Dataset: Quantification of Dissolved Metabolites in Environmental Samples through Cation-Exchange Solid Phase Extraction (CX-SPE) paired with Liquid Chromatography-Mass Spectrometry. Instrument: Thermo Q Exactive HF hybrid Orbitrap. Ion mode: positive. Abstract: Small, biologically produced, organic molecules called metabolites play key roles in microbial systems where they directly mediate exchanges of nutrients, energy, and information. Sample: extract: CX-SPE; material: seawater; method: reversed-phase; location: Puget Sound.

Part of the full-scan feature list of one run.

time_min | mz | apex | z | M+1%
1.08 | 308.017 | 8.8e4 | - | -
1.08 | 186.149 | 8.5e4 | - | -
1.08 | 172.102 | 8.4e4 | - | -
1.08 | 153.102 | 8.1e4 | - | -
1.08 | 264.036 | 7.9e4 | - | -
1.08 | 103.026 | 7.7e4 | - | -
1.08 | 297.081 | 7.6e4 | - | -
1.08 | 136.087 | 7.5e4 | - | -
1.08 | 289.030 | 7.1e4 | - | -
1.09 | 174.113 | 4.3e5 | - | -
1.09 | 269.086 | 4.2e5 | - | -
1.09 | 140.034 | 3.8e5 | - | -
1.09 | 114.049 | 3.4e5 | - | -
1.09 | 135.102 | 3.3e5 | - | -
1.09 | 112.076 | 2.7e5 | - | -
1.09 | 219.054 | 2.6e5 | - | -
1.09 | 231.000 | 1.8e5 | - | -
1.09 | 234.077 | 1.5e5 | - | -
1.09 | 232.081 | 1.5e5 | - | -
1.09 | 138.566 | 1.0e5 | - | -
1.09 | 248.003 | 9.1e4 | - | -
1.09 | 317.101 | 8.7e4 | - | -
1.09 | 267.048 | 8.2e4 | - | -
1.09 | 266.139 | 7.8e4 | - | -
1.09 | 102.055 | 7.7e4 | - | -
1.09 | 168.063 | 4.1e5 | - | -
1.09 | 154.123 | 2.8e5 | - | -
1.09 | 155.068 | 1.8e5 | - | -
1.09 | 257.186 | 1.3e5 | - | -
1.09 | 239.952 | 1.1e5 | - | -
1.09 | 287.052 | 9.6e4 | - | -
1.09 | 254.139 | 9.2e4 | - | -
1.09 | 184.072 | 8.1e4 | - | -
1.09 | 185.129 | 6.9e4 | - | -
1.09 | 101.080 | 6.6e4 | - | -
1.10 | 191.139 | 2.9e5 | - | -
1.10 | 212.114 | 1.2e5 | - | -
1.10 | 213.278 | 8.3e4 | - | -
1.10 | 208.118 | 7.7e4 | - | -
1.10 | 186.076 | 7.7e4 | - | -
1.10 | 272.171 | 7.6e4 | - | -
1.10 | 210.149 | 1.5e5 | - | -
1.10 | 152.057 | 1.2e5 | - | -
1.10 | 189.124 | 9.6e4 | - | -
1.10 | 214.906 | 7.3e4 | - | -
1.10 | 271.039 | 7.1e4 | - | -
1.11 | 125.036 | 3.7e5 | - | -
1.11 | 322.017 | 8.3e4 | - | -
1.11 | 227.983 | 6.9e4 | - | -
1.11 | 284.099 | 7.2e4 | - | -
1.12 | 218.012 | 1.8e5 | - | -
1.12 | 111.092 | 9.1e4 | - | -
1.12 | 112.040 | 3.4e5 | - | -
1.12 | 109.092 | 1.3e5 | - | -
1.12 | 151.087 | 1.1e5 | - | -
1.12 | 338.012 | 9.3e4 | - | -
1.12 | 204.123 | 9.1e4 | - | -
1.12 | 129.091 | 8.1e4 | - | -
1.13 | 283.990 | 1.3e5 | - | -
1.13 | 213.925 | 1.0e5 | - | -
1.13 | 235.957 | 9.4e4 | - | -
1.13 | 164.107 | 8.7e4 | - | -
1.13 | 131.118 | 8.5e4 | - | -
1.13 | 214.253 | 8.2e4 | - | -
1.13 | 137.096 | 7.0e4 | - | -
1.14 | 348.033 | 4.1e5 | 1 | 15
1.14 | 203.139 | 2.7e5 | - | -
1.14 | 103.055 | 1.9e5 | - | -
1.14 | 322.979 | 1.7e5 | - | -
1.14 | 302.001 | 1.1e5 | - | -
1.14 | 99.014 | 1.1e5 | - | -
1.14 | 247.129 | 7.4e4 | - | -
1.14 | 135.055 | 7.3e4 | - | -
1.14 | 325.017 | 2.6e5 | - | -
1.14 | 156.102 | 2.4e5 | - | -
1.14 | 176.128 | 1.2e5 | - | -
1.14 | 189.066 | 8.5e4 | - | -
1.14 | 318.983 | 7.9e4 | - | -
1.15 | 127.075 | 8.6e4 | - | -
1.15 | 260.161 | 7.7e4 | - | -
1.15 | 139.087 | 2.0e5 | - | -
1.15 | 222.076 | 9.8e4 | - | -
1.15 | 177.552 | 7.1e4 | - | -
1.16 | 140.071 | 9.6e4 | - | -
1.16 | 146.118 | 6.9e4 | - | -
1.16 | 110.522 | 1.4e5 | - | -
1.16 | 155.993 | 7.1e4 | - | -
1.16 | 171.063 | 7.0e4 | - | -
1.17 | 126.092 | 1.6e5 | - | -
1.17 | 127.076 | 1.3e5 | - | -
1.17 | 143.070 | 1.3e5 | - | -
1.18 | 136.076 | 4.0e5 | - | -
1.18 | 103.087 | 2.4e5 | - | -
1.18 | 260.151 | 1.5e5 | - | -
1.18 | 159.113 | 8.8e4 | - | -
1.18 | 184.540 | 1.3e5 | - | -
1.19 | 180.066 | 1.7e5 | - | -
1.19 | 141.047 | 9.3e4 | - | -
1.19 | 99.014 | 7.9e4 | - | -
1.19 | 228.232 | 6.8e4 | - | -
1.19 | 151.953 | 3.7e5 | - | -
1.19 | 149.955 | 3.6e5 | - | -
1.19 | 127.076 | 1.6e5 | - | -
1.19 | 298.042 | 8.7e4 | - | -
1.19 | 232.929 | 8.3e4 | - | -
1.20 | 165.112 | 3.4e5 | - | -
1.20 | 210.170 | 2.0e5 | - | -
1.20 | 182.139 | 8.5e4 | - | -
1.21 | 187.094 | 2.3e5 | - | -
1.21 | 233.150 | 1.5e5 | - | -
1.21 | 335.038 | 7.5e4 | - | -
1.21 | 155.118 | 6.9e4 | - | -
1.22 | 140.071 | 1.5e5 | - | -
1.22 | 119.061 | 1.3e5 | - | -
1.22 | 214.906 | 8.7e4 | - | -
1.22 | 213.278 | 8.4e4 | - | -
1.23 | 117.091 | 4.1e5 | - | -
1.23 | 219.054 | 1.4e5 | - | -
1.23 | 116.547 | 1.2e5 | - | -
1.23 | 99.014 | 8.4e4 | - | -
1.23 | 224.167 | 7.1e4 | - | -
1.23 | 248.051 | 6.6e4 | - | -
1.23 | 152.128 | 3.2e5 | - | -
1.23 | 170.013 | 8.9e4 | - | -
1.23 | 120.039 | 8.3e4 | - | -
1.24 | 188.023 | 1.4e5 | - | -
1.24 | 241.028 | 1.2e5 | - | -
1.24 | 244.050 | 9.5e4 | - | -
1.24 | 237.075 | 9.2e4 | - | -
1.24 | 211.039 | 8.6e4 | - | -
1.24 | 152.036 | 7.8e4 | - | -
1.25 | 203.023 | 2.3e5 | - | -
1.25 | 114.965 | 7.9e4 | - | -
1.25 | 221.033 | 6.9e4 | - | -
1.25 | 206.067 | 6.9e4 | - | -
1.25 | 183.113 | 3.7e5 | - | -
1.25 | 199.115 | 2.6e5 | - | -
1.25 | 274.122 | 1.8e5 | - | -
1.25 | 216.142 | 9.7e4 | - | -
1.26 | 230.048 | 2.9e5 | - | -
1.26 | 232.120 | 1.2e5 | - | -
1.26 | 123.117 | 9.9e4 | - | -
1.26 | 239.952 | 8.7e4 | - | -
1.26 | 151.087 | 7.5e4 | - | -
1.26 | 350.049 | 7.5e4 | - | -
1.26 | 231.995 | 7.3e4 | - | -
1.26 | 311.032 | 6.5e4 | - | -
1.26 | 232.058 | 3.6e5 | - | -
1.27 | 166.050 | 3.1e5 | - | -
1.27 | 201.044 | 1.3e5 | - | -
1.27 | 127.076 | 1.3e5 | - | -
1.27 | 130.557 | 1.0e5 | - | -
1.27 | 155.070 | 1.0e5 | - | -
1.27 | 242.070 | 6.8e4 | - | -
1.27 | 99.081 | 3.5e5 | - | -
1.27 | 119.050 | 2.8e5 | - | -
1.27 | 148.039 | 2.3e5 | - | -
1.27 | 107.542 | 2.0e5 | - | -
1.27 | 201.110 | 1.5e5 | - | -
1.27 | 188.032 | 1.3e5 | - | -
1.27 | 128.055 | 1.3e5 | - | -
1.27 | 211.108 | 1.2e5 | - | -
1.27 | 110.044 | 7.3e4 | - | -
1.28 | 173.071 | 2.1e5 | - | -
1.28 | 138.055 | 2.0e5 | - | -
1.28 | 127.087 | 7.6e4 | - | -
1.28 | 214.126 | 2.2e5 | - | -
1.28 | 374.037 | 1.5e5 | - | -
1.28 | 264.160 | 6.7e4 | - | -
1.29 | 244.086 | 4.1e5 | 1 | 10
1.29 | 140.071 | 1.1e5 | - | -
1.29 | 206.085 | 1.0e5 | - | -
1.29 | 101.097 | 6.9e4 | - | -
1.30 | 221.070 | 2.9e5 | - | -
1.30 | 129.063 | 1.7e5 | - | -
1.30 | 140.570 | 1.5e5 | - | -
1.30 | 120.057 | 1.4e5 | - | -
1.30 | 219.032 | 1.4e5 | - | -
1.30 | 321.159 | 7.0e4 | - | -
1.30 | 345.033 | 1.3e5 | - | -
1.30 | 151.062 | 8.9e4 | - | -
1.30 | 214.143 | 7.5e4 | - | -
1.30 | 322.017 | 7.0e4 | - | -
1.30 | 236.128 | 6.9e4 | - | -
1.31 | 245.070 | 3.8e5 | - | -
1.31 | 129.555 | 3.5e5 | - | -
1.31 | 111.081 | 2.9e5 | - | -
1.31 | 91.055 | 2.0e5 | - | -
1.31 | 304.007 | 1.9e5 | - | -
1.31 | 132.057 | 1.8e5 | - | -
1.31 | 97.102 | 1.4e5 | - | -
1.31 | 105.070 | 9.1e4 | - | -
1.31 | 152.570 | 7.9e4 | - | -
1.31 | 106.066 | 2.8e5 | - | -
1.31 | 141.062 | 2.7e5 | - | -
1.31 | 224.128 | 2.4e5 | - | -
1.31 | 120.549 | 1.7e5 | - | -
1.31 | 156.041 | 9.7e4 | - | -
1.31 | 163.075 | 8.1e4 | - | -
1.32 | 141.074 | 4.1e5 | - | -
